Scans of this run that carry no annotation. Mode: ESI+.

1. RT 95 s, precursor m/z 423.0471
104.983, int 30 / 131.002, int 51 / 149.013, int 100 / 167.020, int 60 / 185.030, int 35 / 219.916, int 34 / 226.981, int 34 / 229.917, int 41 / 245.941, int 52 / 246.008, int 32 / 267.701, int 29 / 278.944, int 34 / 283.947, int 32 / 337.005, int 35 / 338.062, int 36 / 376.725, int 38 / 377.020, int 75 / 386.002, int 94

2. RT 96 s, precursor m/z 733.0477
115.033, int 11 / 131.001, int 28 / 149.015, int 25 / 167.020, int 13 / 245.939, int 10 / 376.747, int 12 / 377.018, int 18 / 386.052, int 17 / 397.038, int 13 / 423.039, int 19 / 539.989, int 16 / 542.781, int 11 / 602.028, int 16 / 622.029, int 100 / 623.038, int 21 / 641.002, int 32 / 641.502, int 11 / 644.013, int 58

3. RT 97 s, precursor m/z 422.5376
136.000, int 13 / 149.013, int 100 / 196.921, int 17 / 203.021, int 18 / 210.940, int 15 / 269.940, int 16 / 287.173, int 24 / 287.940, int 13 / 312.999, int 20 / 333.957, int 13 / 348.913, int 14 / 349.239, int 20 / 350.356, int 14 / 357.186, int 16 / 377.029, int 25 / 379.007, int 19 / 397.028, int 18 / 397.133, int 13

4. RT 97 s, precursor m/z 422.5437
100.989, int 21 / 149.012, int 100 / 212.915, int 30 / 214.936, int 28 / 223.048, int 25 / 233.905, int 18 / 243.949, int 29 / 246.925, int 20 / 285.987, int 23 / 299.683, int 28 / 327.966, int 19 / 349.001, int 23 / 361.133, int 19 / 368.979, int 18 / 377.023, int 55 / 378.021, int 43 / 386.008, int 28 / 387.004, int 18

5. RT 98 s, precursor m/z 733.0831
115.037, int 29 / 131.000, int 68 / 149.011, int 22 / 150.018, int 18 / 227.886, int 11 / 290.005, int 11 / 377.011, int 58 / 381.025, int 13 / 386.021, int 25 / 397.027, int 19 / 534.823, int 11 / 602.019, int 29 / 602.053, int 14 / 622.032, int 100 / 624.046, int 12 / 642.495, int 11 / 644.007, int 72 / 677.992, int 13

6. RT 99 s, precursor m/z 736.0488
131.003, int 35 / 149.013, int 11 / 271.931, int 10 / 329.003, int 8 / 345.916, int 8 / 352.951, int 8 / 377.019, int 44 / 423.044, int 8 / 494.812, int 7 / 519.972, int 7 / 538.009, int 10 / 539.989, int 12 / 563.979, int 7 / 582.010, int 8 / 622.028, int 100 / 641.021, int 7 / 642.010, int 7 / 644.010, int 29

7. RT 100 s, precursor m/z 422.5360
131.001, int 100 / 134.997, int 34 / 149.011, int 31 / 167.025, int 55 / 176.985, int 23 / 212.918, int 21 / 226.920, int 23 / 243.945, int 31 / 247.931, int 21 / 285.091, int 21 / 328.952, int 27 / 331.963, int 21 / 353.950, int 27 / 377.017, int 69 / 377.460, int 29 / 378.010, int 30 / 413.994, int 26 / 419.814, int 30

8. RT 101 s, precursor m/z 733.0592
149.013, int 15 / 354.938, int 15 / 367.022, int 11 / 376.415, int 11 / 376.701, int 11 / 376.768, int 12 / 377.016, int 24 / 386.020, int 16 / 397.033, int 17 / 539.992, int 19 / 582.012, int 12 / 602.023, int 22 / 622.034, int 100 / 623.022, int 14 / 623.051, int 16 / 640.995, int 10 / 644.013, int 34 / 645.021, int 12

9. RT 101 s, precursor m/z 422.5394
86.974, int 27 / 109.971, int 26 / 116.983, int 23 / 131.002, int 100 / 134.996, int 26 / 149.013, int 90 / 210.960, int 26 / 223.944, int 23 / 259.021, int 24 / 268.918, int 24 / 270.900, int 41 / 287.958, int 32 / 290.950, int 23 / 308.999, int 32 / 317.838, int 36 / 372.842, int 28 / 377.016, int 74 / 378.978, int 26

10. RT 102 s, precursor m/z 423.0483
149.009, int 60 / 167.026, int 100 / 208.965, int 35 / 222.944, int 37 / 245.936, int 63 / 248.099, int 38 / 255.820, int 35 / 288.987, int 45 / 293.182, int 40 / 327.993, int 60 / 329.043, int 40 / 358.192, int 40 / 377.007, int 63 / 377.860, int 34 / 385.467, int 51 / 386.035, int 52 / 393.967, int 54 / 413.980, int 32

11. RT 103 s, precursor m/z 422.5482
95.070, int 30 / 111.044, int 24 / 119.001, int 23 / 130.999, int 69 / 149.012, int 55 / 167.020, int 74 / 218.915, int 29 / 221.048, int 26 / 247.934, int 25 / 298.966, int 34 / 314.991, int 31 / 354.970, int 35 / 360.950, int 31 / 375.319, int 25 / 377.010, int 100 / 386.024, int 75 / 393.972, int 35 / 398.788, int 27

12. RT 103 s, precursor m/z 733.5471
131.003, int 26 / 159.009, int 9 / 167.025, int 15 / 355.954, int 11 / 365.759, int 13 / 377.012, int 18 / 378.023, int 11 / 386.025, int 20 / 411.984, int 12 / 426.009, int 10 / 540.011, int 11 / 557.149, int 10 / 577.933, int 9 / 582.018, int 13 / 602.030, int 18 / 622.033, int 100 / 623.036, int 34 / 644.010, int 43

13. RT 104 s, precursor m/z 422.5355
98.973, int 16 / 131.002, int 33 / 149.014, int 51 / 167.024, int 37 / 212.911, int 20 / 247.925, int 17 / 297.286, int 15 / 300.908, int 13 / 331.177, int 13 / 342.950, int 14 / 349.891, int 15 / 376.460, int 14 / 376.763, int 15 / 376.909, int 18 / 377.015, int 100 / 377.272, int 16 / 386.018, int 14 / 397.312, int 15

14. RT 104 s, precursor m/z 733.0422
119.001, int 7 / 131.001, int 35 / 149.012, int 24 / 167.023, int 15 / 308.003, int 8 / 377.019, int 37 / 377.186, int 6 / 385.029, int 7 / 386.017, int 13 / 539.999, int 7 / 558.030, int 10 / 559.025, int 9 / 602.025, int 14 / 622.032, int 100 / 623.025, int 14 / 641.484, int 8 / 644.013, int 16 / 645.018, int 7

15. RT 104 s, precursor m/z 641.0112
243.942, int 97 / 246.992, int 74 / 283.947, int 100 / 288.115, int 86 / 294.897, int 77 / 326.881, int 77 / 415.152, int 60 / 417.795, int 71 / 468.944, int 60 / 477.968, int 60 / 506.841, int 66 / 527.480, int 97 / 533.499, int 77 / 553.571, int 94 / 561.976, int 71 / 579.976, int 69 / 619.967, int 86 / 622.019, int 57

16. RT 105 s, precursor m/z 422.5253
112.989, int 27 / 131.002, int 70 / 132.006, int 27 / 164.931, int 24 / 167.021, int 88 / 169.021, int 63 / 172.043, int 49 / 186.963, int 36 / 237.911, int 24 / 249.925, int 30 / 270.926, int 33 / 313.278, int 29 / 334.843, int 36 / 355.196, int 35 / 376.012, int 25 / 377.015, int 100 / 380.699, int 37 / 383.254, int 39

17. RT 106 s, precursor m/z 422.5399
119.000, int 22 / 131.000, int 39 / 134.997, int 17 / 149.014, int 100 / 167.021, int 31 / 287.954, int 24 / 321.869, int 22 / 331.208, int 24 / 331.955, int 17 / 332.935, int 22 / 343.931, int 41 / 352.171, int 18 / 377.009, int 81 / 377.960, int 19 / 378.024, int 26 / 397.026, int 19 / 404.980, int 20 / 407.992, int 20

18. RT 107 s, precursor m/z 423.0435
120.910, int 30 / 131.002, int 58 / 149.013, int 100 / 166.953, int 40 / 186.015, int 32 / 186.957, int 33 / 199.797, int 30 / 201.008, int 35 / 226.869, int 41 / 226.985, int 42 / 279.328, int 40 / 291.938, int 31 / 310.948, int 41 / 329.957, int 30 / 374.207, int 37 / 377.006, int 35 / 378.928, int 38 / 389.420, int 41

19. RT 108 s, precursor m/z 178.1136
91.053, int 47 / 114.971, int 15 / 119.049, int 94 / 120.894, int 19 / 122.996, int 34 / 128.949, int 28 / 131.004, int 100 / 143.012, int 28 / 148.058, int 25 / 149.009, int 79 / 150.014, int 20 / 158.958, int 36 / 167.024, int 58

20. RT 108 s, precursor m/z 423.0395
118.998, int 23 / 131.001, int 100 / 149.013, int 28 / 167.024, int 77 / 205.975, int 20 / 227.203, int 39 / 238.983, int 15 / 274.931, int 15 / 326.864, int 20 / 334.977, int 22 / 342.020, int 15 / 343.972, int 20 / 376.455, int 17 / 377.018, int 46 / 378.018, int 18 / 385.447, int 20 / 397.032, int 21 / 404.833, int 18

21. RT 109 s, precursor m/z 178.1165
84.959, int 35 / 119.046, int 100 / 131.000, int 27 / 149.011, int 50 / 150.013, int 29 / 167.021, int 17

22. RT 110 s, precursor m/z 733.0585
131.000, int 22 / 149.013, int 24 / 210.942, int 8 / 321.983, int 9 / 377.021, int 27 / 386.031, int 8 / 520.003, int 9 / 540.012, int 14 / 542.031, int 10 / 582.009, int 9 / 602.020, int 29 / 622.029, int 100 / 623.032, int 27 / 624.034, int 11 / 641.008, int 21 / 644.013, int 53 / 645.003, int 8 / 701.994, int 9

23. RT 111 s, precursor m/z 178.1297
91.050, int 16 / 92.057, int 16 / 119.048, int 90 / 121.031, int 22 / 121.065, int 18 / 131.001, int 30 / 146.956, int 11 / 148.938, int 15 / 149.013, int 100 / 150.014, int 26 / 167.026, int 29 / 172.947, int 17

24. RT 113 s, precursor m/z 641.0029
225.945, int 34 / 265.938, int 33 / 364.847, int 28 / 405.784, int 51 / 419.801, int 25 / 453.991, int 34 / 454.852, int 28 / 488.893, int 31 / 499.543, int 40 / 517.999, int 64 / 521.998, int 57 / 541.170, int 49 / 573.489, int 39 / 582.001, int 33 / 602.029, int 100 / 637.824, int 24 / 639.176, int 30 / 641.004, int 39

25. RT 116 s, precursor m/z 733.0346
131.001, int 19 / 149.010, int 18 / 329.915, int 9 / 376.670, int 9 / 376.769, int 13 / 377.015, int 75 / 386.007, int 17 / 442.341, int 10 / 455.975, int 10 / 540.016, int 15 / 568.024, int 9 / 600.897, int 10 / 608.096, int 11 / 622.030, int 100 / 623.017, int 12 / 641.000, int 29 / 641.505, int 12 / 643.998, int 18

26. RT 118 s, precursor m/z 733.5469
131.000, int 11 / 149.010, int 16 / 162.964, int 9 / 167.024, int 7 / 252.933, int 12 / 377.025, int 35 / 395.952, int 11 / 456.001, int 8 / 470.305, int 7 / 582.032, int 12 / 590.368, int 7 / 602.018, int 26 / 622.030, int 100 / 623.042, int 26 / 641.009, int 15 / 644.006, int 19 / 645.006, int 11 / 699.490, int 20

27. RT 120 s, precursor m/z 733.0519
131.003, int 15 / 149.013, int 13 / 242.982, int 9 / 351.965, int 21 / 376.730, int 20 / 377.019, int 19 / 377.243, int 9 / 377.345, int 9 / 392.896, int 15 / 397.017, int 9 / 415.959, int 14 / 436.916, int 9 / 512.950, int 10 / 581.845, int 9 / 602.022, int 18 / 622.022, int 100 / 623.024, int 11 / 644.013, int 23

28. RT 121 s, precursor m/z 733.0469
116.980, int 7 / 131.001, int 6 / 149.009, int 14 / 331.954, int 8 / 367.034, int 6 / 377.025, int 21 / 383.463, int 8 / 385.409, int 8 / 423.028, int 6 / 540.006, int 14 / 594.353, int 6 / 602.018, int 6 / 617.959, int 7 / 622.033, int 100 / 623.037, int 16 / 632.084, int 6 / 644.008, int 17 / 644.994, int 7

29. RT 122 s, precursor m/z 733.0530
131.000, int 27 / 167.024, int 8 / 269.942, int 7 / 290.960, int 7 / 352.963, int 6 / 355.959, int 6 / 376.693, int 6 / 376.747, int 8 / 377.018, int 34 / 377.245, int 8 / 421.055, int 9 / 423.049, int 10 / 564.832, int 7 / 602.018, int 18 / 622.031, int 100 / 623.046, int 12 / 641.001, int 17 / 644.012, int 35

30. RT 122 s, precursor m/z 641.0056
117.997, int 47 / 272.845, int 47 / 307.909, int 79 / 310.996, int 79 / 313.000, int 100 / 313.946, int 72 / 333.928, int 44 / 348.969, int 70 / 353.949, int 44 / 406.270, int 53 / 444.006, int 44 / 480.799, int 58 / 497.855, int 58 / 536.237, int 93 / 546.863, int 53 / 603.052, int 65 / 622.025, int 70 / 622.060, int 65

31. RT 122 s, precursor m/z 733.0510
131.001, int 23 / 149.012, int 8 / 167.023, int 24 / 347.228, int 8 / 377.027, int 32 / 382.022, int 8 / 386.025, int 20 / 393.029, int 8 / 467.377, int 8 / 477.991, int 15 / 540.000, int 10 / 602.027, int 13 / 603.019, int 8 / 622.030, int 100 / 624.028, int 11 / 641.006, int 8 / 644.006, int 40 / 645.021, int 13

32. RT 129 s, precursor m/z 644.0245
127.039, int 48 / 196.029, int 46 / 205.814, int 74 / 248.950, int 46 / 262.891, int 52 / 311.965, int 54 / 357.285, int 100 / 364.862, int 52 / 378.762, int 61 / 470.899, int 54 / 501.741, int 52 / 514.224, int 89 / 549.932, int 46 / 562.099, int 48 / 602.019, int 94 / 622.030, int 74 / 640.996, int 94 / 641.276, int 74

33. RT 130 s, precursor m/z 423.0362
80.946, int 21 / 122.990, int 17 / 131.000, int 37 / 149.014, int 100 / 151.005, int 17 / 233.225, int 20 / 266.927, int 19 / 269.939, int 34 / 276.985, int 20 / 280.969, int 25 / 287.947, int 29 / 289.947, int 32 / 357.962, int 19 / 377.016, int 63 / 377.273, int 18 / 384.341, int 19 / 384.450, int 21 / 386.035, int 17

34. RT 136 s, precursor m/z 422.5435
119.000, int 11 / 120.978, int 10 / 131.000, int 30 / 149.014, int 29 / 167.025, int 22 / 170.972, int 10 / 183.953, int 9 / 219.909, int 14 / 227.182, int 10 / 245.942, int 19 / 327.832, int 9 / 333.015, int 9 / 375.962, int 9 / 377.017, int 100 / 386.028, int 20 / 393.968, int 11 / 397.034, int 12 / 420.287, int 10

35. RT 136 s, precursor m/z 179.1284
84.959, int 17 / 112.022, int 29 / 119.048, int 100 / 143.975, int 24 / 149.012, int 18

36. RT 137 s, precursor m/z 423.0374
122.988, int 29 / 148.991, int 24 / 149.011, int 42 / 228.922, int 48 / 243.942, int 34 / 247.931, int 49 / 250.915, int 26 / 272.938, int 57 / 341.155, int 29 / 345.891, int 43 / 350.957, int 39 / 354.963, int 29 / 376.416, int 33 / 376.741, int 26 / 377.017, int 100 / 386.018, int 29 / 397.026, int 48 / 408.160, int 36

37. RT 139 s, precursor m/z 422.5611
128.152, int 25 / 131.001, int 100 / 150.019, int 20 / 165.032, int 20 / 167.026, int 94 / 229.002, int 34 / 232.922, int 20 / 245.937, int 30 / 265.940, int 18 / 291.935, int 24 / 296.895, int 28 / 309.369, int 22 / 332.225, int 24 / 343.937, int 31 / 377.021, int 70 / 384.197, int 20 / 393.968, int 25 / 397.024, int 52

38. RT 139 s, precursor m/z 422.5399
104.970, int 17 / 119.003, int 32 / 131.000, int 86 / 131.152, int 15 / 149.014, int 31 / 167.024, int 37 / 167.960, int 18 / 262.931, int 16 / 301.096, int 16 / 314.968, int 16 / 348.952, int 21 / 377.020, int 100 / 377.245, int 16 / 386.035, int 22 / 397.025, int 45 / 403.114, int 15 / 404.007, int 16 / 414.059, int 20

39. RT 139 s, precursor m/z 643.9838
314.954, int 56 / 352.972, int 60 / 354.967, int 63 / 358.345, int 53 / 370.356, int 60 / 374.954, int 51 / 388.872, int 49 / 428.889, int 51 / 437.821, int 58 / 455.978, int 49 / 600.125, int 53 / 601.792, int 65 / 620.983, int 70 / 637.976, int 74 / 640.875, int 51 / 640.964, int 60 / 640.996, int 100 / 642.000, int 56

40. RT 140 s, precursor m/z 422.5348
131.001, int 25 / 133.007, int 15 / 149.011, int 100 / 150.019, int 16 / 167.024, int 70 / 172.933, int 18 / 206.970, int 19 / 223.052, int 17 / 224.989, int 20 / 269.924, int 14 / 297.998, int 26 / 303.953, int 16 / 331.835, int 17 / 341.954, int 15 / 377.015, int 33 / 387.015, int 26 / 393.965, int 45 / 400.485, int 17

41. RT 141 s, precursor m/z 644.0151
244.939, int 3 / 248.916, int 3 / 275.952, int 4 / 289.962, int 3 / 330.872, int 4 / 339.228, int 3 / 376.814, int 4 / 486.070, int 4 / 546.479, int 4 / 548.117, int 3 / 550.144, int 3 / 580.969, int 3 / 602.015, int 5 / 640.957, int 3 / 641.001, int 16 / 641.485, int 7 / 642.005, int 6 / 644.011, int 100

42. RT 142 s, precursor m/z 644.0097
229.004, int 4 / 234.002, int 3 / 267.965, int 3 / 310.836, int 3 / 384.828, int 3 / 458.987, int 3 / 547.371, int 3 / 553.003, int 4 / 555.404, int 3 / 580.547, int 4 / 582.730, int 4 / 602.006, int 5 / 640.964, int 4 / 641.006, int 13 / 641.259, int 5 / 641.421, int 4 / 642.023, int 4 / 644.014, int 100

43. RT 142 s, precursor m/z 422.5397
130.998, int 60 / 149.011, int 100 / 150.017, int 25 / 167.024, int 35 / 212.919, int 46 / 223.946, int 25 / 241.955, int 35 / 259.017, int 33 / 277.819, int 27 / 286.944, int 32 / 317.986, int 32 / 351.958, int 39 / 370.956, int 27 / 376.084, int 33 / 376.682, int 28 / 377.026, int 36 / 393.229, int 26 / 393.968, int 26

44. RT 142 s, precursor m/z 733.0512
131.003, int 27 / 149.008, int 14 / 214.889, int 8 / 224.053, int 6 / 248.912, int 7 / 377.017, int 45 / 378.024, int 8 / 382.928, int 6 / 422.496, int 9 / 423.039, int 7 / 539.998, int 10 / 558.015, int 18 / 602.015, int 10 / 622.027, int 100 / 622.320, int 8 / 644.015, int 16 / 650.515, int 8 / 677.122, int 7

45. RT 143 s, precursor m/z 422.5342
131.003, int 62 / 149.011, int 100 / 153.007, int 26 / 167.023, int 50 / 180.038, int 33 / 209.073, int 37 / 223.054, int 28 / 266.928, int 28 / 268.922, int 26 / 310.993, int 31 / 312.842, int 40 / 315.924, int 26 / 329.168, int 41 / 334.669, int 30 / 377.021, int 76 / 379.906, int 34 / 386.002, int 47 / 397.025, int 44

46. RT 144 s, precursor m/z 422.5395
99.985, int 32 / 131.001, int 100 / 149.012, int 78 / 167.025, int 70 / 177.000, int 32 / 204.979, int 25 / 206.873, int 29 / 221.943, int 30 / 247.934, int 33 / 265.947, int 29 / 281.993, int 27 / 288.993, int 30 / 304.810, int 35 / 311.933, int 26 / 331.215, int 32 / 335.042, int 30 / 377.018, int 40 / 413.976, int 44

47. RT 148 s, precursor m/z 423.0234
96.998, int 23 / 112.992, int 20 / 116.986, int 20 / 118.875, int 22 / 131.001, int 88 / 132.002, int 34 / 149.013, int 55 / 151.982, int 20 / 167.021, int 39 / 228.928, int 20 / 246.924, int 32 / 247.934, int 37 / 354.942, int 27 / 376.449, int 26 / 377.016, int 100 / 386.031, int 34 / 397.024, int 45 / 405.967, int 34

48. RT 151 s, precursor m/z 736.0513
130.999, int 27 / 149.013, int 28 / 223.047, int 16 / 224.929, int 13 / 358.935, int 14 / 376.412, int 25 / 377.017, int 100 / 386.029, int 17 / 397.041, int 13 / 455.986, int 17 / 457.985, int 25 / 540.000, int 18 / 622.028, int 71 / 623.029, int 46 / 624.035, int 14 / 641.528, int 19 / 644.014, int 42 / 645.010, int 28

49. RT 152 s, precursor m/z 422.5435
74.972, int 11 / 104.983, int 9 / 127.041, int 11 / 130.999, int 67 / 167.021, int 32 / 169.032, int 21 / 223.035, int 17 / 230.923, int 11 / 239.046, int 10 / 245.943, int 14 / 248.914, int 9 / 267.938, int 18 / 312.999, int 11 / 377.017, int 100 / 384.468, int 17 / 386.020, int 9 / 398.967, int 14 / 401.984, int 11

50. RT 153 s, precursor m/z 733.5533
131.001, int 23 / 149.010, int 12 / 376.363, int 12 / 376.423, int 7 / 377.018, int 42 / 378.002, int 7 / 386.025, int 11 / 457.985, int 9 / 540.006, int 9 / 541.007, int 12 / 602.016, int 19 / 621.919, int 9 / 622.028, int 100 / 623.049, int 15 / 641.013, int 30 / 643.497, int 7 / 643.913, int 7 / 644.011, int 39

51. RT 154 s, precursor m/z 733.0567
131.003, int 12 / 149.011, int 22 / 353.961, int 9 / 377.016, int 65 / 378.015, int 16 / 386.019, int 10 / 413.972, int 9 / 477.993, int 14 / 502.998, int 13 / 539.990, int 23 / 558.018, int 17 / 582.060, int 14 / 602.023, int 22 / 622.027, int 100 / 623.034, int 35 / 641.025, int 10 / 644.015, int 39 / 645.006, int 10

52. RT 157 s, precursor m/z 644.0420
227.916, int 59 / 242.915, int 89 / 262.983, int 100 / 299.881, int 70 / 342.976, int 73 / 427.009, int 51 / 440.916, int 76 / 456.989, int 65 / 465.132, int 68 / 494.856, int 65 / 517.200, int 57 / 537.997, int 62 / 558.734, int 76 / 623.049, int 81 / 641.033, int 76 / 641.526, int 59 / 641.992, int 78 / 642.303, int 59

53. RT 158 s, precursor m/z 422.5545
97.026, int 9 / 131.004, int 27 / 149.011, int 43 / 166.977, int 12 / 167.020, int 15 / 182.978, int 11 / 207.022, int 11 / 245.934, int 12 / 248.935, int 15 / 254.922, int 12 / 284.898, int 9 / 285.946, int 12 / 290.953, int 12 / 318.156, int 11 / 374.852, int 9 / 376.815, int 10 / 377.020, int 100 / 386.008, int 16

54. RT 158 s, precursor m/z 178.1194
92.055, int 40 / 117.069, int 27 / 119.000, int 29 / 119.017, int 25 / 119.048, int 86 / 120.049, int 24 / 121.019, int 32 / 129.952, int 29 / 143.986, int 39 / 146.961, int 38 / 149.001, int 100 / 167.021, int 39

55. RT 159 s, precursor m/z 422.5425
112.993, int 17 / 131.002, int 64 / 149.012, int 40 / 167.022, int 48 / 169.020, int 29 / 187.031, int 19 / 269.934, int 17 / 301.917, int 17 / 313.227, int 20 / 331.965, int 29 / 332.083, int 15 / 333.957, int 15 / 373.961, int 19 / 376.753, int 19 / 377.017, int 100 / 386.028, int 24 / 387.023, int 17 / 397.032, int 16

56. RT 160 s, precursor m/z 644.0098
212.914, int 5 / 266.930, int 5 / 294.978, int 5 / 310.059, int 7 / 384.185, int 6 / 413.170, int 5 / 414.040, int 6 / 433.982, int 5 / 455.987, int 6 / 465.027, int 5 / 496.890, int 5 / 554.022, int 7 / 591.873, int 6 / 602.026, int 9 / 640.997, int 10 / 641.506, int 8 / 642.022, int 6 / 644.011, int 100

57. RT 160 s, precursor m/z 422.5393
125.988, int 21 / 127.950, int 18 / 131.001, int 44 / 142.003, int 19 / 149.012, int 100 / 164.983, int 26 / 167.022, int 59 / 184.003, int 24 / 254.921, int 35 / 279.079, int 18 / 311.949, int 28 / 330.023, int 19 / 339.159, int 22 / 363.141, int 25 / 376.709, int 23 / 376.970, int 42 / 377.016, int 92 / 415.956, int 24

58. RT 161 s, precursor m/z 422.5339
124.958, int 11 / 131.001, int 41 / 149.009, int 56 / 152.009, int 11 / 167.025, int 29 / 186.961, int 12 / 212.918, int 13 / 245.935, int 14 / 247.933, int 17 / 331.949, int 13 / 375.945, int 13 / 376.023, int 15 / 376.238, int 17 / 376.691, int 17 / 377.019, int 100 / 397.395, int 16 / 406.271, int 11 / 413.936, int 11

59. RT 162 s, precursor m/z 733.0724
80.903, int 7 / 86.979, int 8 / 131.001, int 39 / 149.015, int 10 / 167.019, int 10 / 221.230, int 7 / 268.892, int 8 / 351.970, int 9 / 377.015, int 32 / 386.012, int 11 / 423.038, int 14 / 489.968, int 11 / 502.001, int 9 / 539.995, int 9 / 602.034, int 19 / 622.032, int 100 / 623.037, int 24 / 643.997, int 23

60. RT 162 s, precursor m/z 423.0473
129.959, int 20 / 131.000, int 42 / 149.013, int 94 / 151.008, int 18 / 167.022, int 100 / 207.002, int 23 / 245.935, int 24 / 248.860, int 18 / 248.919, int 17 / 254.873, int 20 / 289.943, int 19 / 300.907, int 32 / 318.012, int 22 / 332.221, int 18 / 358.945, int 23 / 377.021, int 61 / 379.344, int 29 / 381.013, int 23

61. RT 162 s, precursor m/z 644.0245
233.067, int 30 / 234.889, int 45 / 291.927, int 30 / 315.931, int 40 / 331.955, int 32 / 393.049, int 30 / 396.997, int 29 / 436.461, int 31 / 439.465, int 31 / 461.375, int 58 / 463.447, int 32 / 543.915, int 36 / 551.125, int 30 / 553.473, int 45 / 558.462, int 39 / 592.489, int 35 / 620.544, int 31 / 640.994, int 100

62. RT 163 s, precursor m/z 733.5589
131.003, int 36 / 149.011, int 49 / 185.034, int 14 / 267.944, int 20 / 366.690, int 15 / 377.020, int 53 / 379.876, int 21 / 411.982, int 19 / 455.989, int 16 / 479.024, int 18 / 536.811, int 14 / 540.011, int 31 / 602.013, int 20 / 622.028, int 100 / 623.033, int 56 / 631.462, int 15 / 644.014, int 34 / 660.012, int 15

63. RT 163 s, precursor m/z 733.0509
115.035, int 20 / 131.002, int 37 / 149.013, int 49 / 167.024, int 31 / 204.975, int 11 / 223.048, int 10 / 306.708, int 16 / 307.958, int 11 / 377.019, int 32 / 385.969, int 12 / 395.966, int 21 / 423.038, int 11 / 582.015, int 26 / 602.037, int 53 / 622.038, int 100 / 642.480, int 13 / 644.015, int 33 / 699.020, int 11

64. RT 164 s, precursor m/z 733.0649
117.066, int 12 / 131.000, int 33 / 167.025, int 17 / 212.908, int 12 / 351.955, int 17 / 367.301, int 17 / 376.409, int 12 / 377.018, int 57 / 378.009, int 15 / 386.016, int 23 / 418.658, int 15 / 540.004, int 19 / 582.014, int 13 / 602.019, int 19 / 622.029, int 100 / 623.030, int 22 / 641.018, int 19 / 644.007, int 30

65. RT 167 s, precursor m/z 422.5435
119.000, int 38 / 131.002, int 93 / 149.012, int 72 / 150.017, int 22 / 167.024, int 22 / 185.037, int 23 / 221.977, int 28 / 245.937, int 26 / 247.937, int 31 / 307.007, int 25 / 311.943, int 23 / 329.175, int 41 / 337.220, int 26 / 375.797, int 26 / 377.019, int 100 / 378.671, int 23 / 385.474, int 27 / 393.969, int 31

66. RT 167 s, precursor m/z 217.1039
120.051, int 10 / 121.034, int 10 / 125.963, int 6 / 134.013, int 5 / 149.016, int 9 / 174.064, int 11 / 194.941, int 6 / 208.163, int 10 / 209.079, int 9 / 217.105, int 100

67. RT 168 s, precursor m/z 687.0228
131.001, int 36 / 149.008, int 58 / 167.024, int 29 / 169.026, int 32 / 185.978, int 29 / 252.941, int 31 / 377.022, int 51 / 456.024, int 35 / 522.034, int 32 / 583.005, int 39 / 592.459, int 32 / 596.919, int 35 / 602.029, int 30 / 622.028, int 100 / 665.998, int 30 / 667.499, int 32 / 667.951, int 49 / 680.936, int 38

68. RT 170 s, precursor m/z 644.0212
87.047, int 5 / 100.948, int 4 / 197.933, int 3 / 255.021, int 3 / 264.003, int 3 / 300.871, int 4 / 390.892, int 3 / 453.968, int 3 / 465.886, int 4 / 500.847, int 5 / 534.986, int 3 / 596.993, int 3 / 602.025, int 3 / 603.028, int 3 / 624.997, int 3 / 640.862, int 3 / 641.012, int 12 / 644.013, int 100

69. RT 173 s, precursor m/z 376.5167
98.972, int 3 / 112.990, int 3 / 119.001, int 4 / 131.001, int 56 / 133.967, int 3 / 149.012, int 96 / 167.022, int 100 / 227.200, int 10 / 247.933, int 3 / 286.927, int 4 / 286.945, int 3 / 287.944, int 4 / 331.209, int 3 / 332.966, int 3 / 341.030, int 3 / 348.946, int 3 / 355.199, int 5 / 367.014, int 5

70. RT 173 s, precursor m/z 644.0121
147.063, int 6 / 170.942, int 10 / 181.967, int 6 / 206.971, int 6 / 224.053, int 6 / 356.978, int 9 / 517.991, int 7 / 518.837, int 7 / 522.012, int 7 / 558.000, int 7 / 577.955, int 9 / 581.922, int 7 / 602.040, int 10 / 603.042, int 12 / 622.023, int 13 / 641.015, int 7 / 641.490, int 15 / 644.006, int 100

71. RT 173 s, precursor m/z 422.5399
82.978, int 32 / 131.001, int 100 / 131.070, int 39 / 149.010, int 79 / 159.037, int 36 / 186.963, int 36 / 240.934, int 31 / 243.927, int 33 / 262.936, int 48 / 289.943, int 76 / 307.946, int 37 / 352.946, int 36 / 373.957, int 32 / 375.967, int 45 / 376.753, int 44 / 377.020, int 75 / 377.197, int 33 / 391.967, int 31

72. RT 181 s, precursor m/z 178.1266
82.976, int 45 / 96.937, int 23 / 119.048, int 62 / 131.001, int 77 / 149.012, int 61 / 153.940, int 22 / 155.028, int 24 / 161.027, int 19 / 163.942, int 23 / 167.019, int 100

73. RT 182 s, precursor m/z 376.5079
86.975, int 44 / 117.998, int 36 / 131.000, int 69 / 132.003, int 33 / 149.009, int 58 / 167.025, int 100 / 223.985, int 37 / 227.197, int 38 / 243.939, int 36 / 244.975, int 37 / 251.076, int 49 / 255.033, int 42 / 259.163, int 42 / 265.965, int 35 / 297.139, int 42 / 310.933, int 32 / 333.008, int 32 / 348.898, int 44

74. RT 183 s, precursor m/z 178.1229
79.009, int 5 / 91.052, int 7 / 112.990, int 4 / 114.970, int 4 / 119.048, int 14 / 131.001, int 9 / 132.079, int 6 / 141.965, int 9 / 146.965, int 6 / 149.011, int 7 / 150.018, int 5 / 160.081, int 4 / 165.076, int 8 / 167.023, int 10 / 178.124, int 100

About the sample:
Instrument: maXis
Study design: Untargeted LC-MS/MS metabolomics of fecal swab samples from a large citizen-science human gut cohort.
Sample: run type: blank
Study: AmericanGut3K dataset
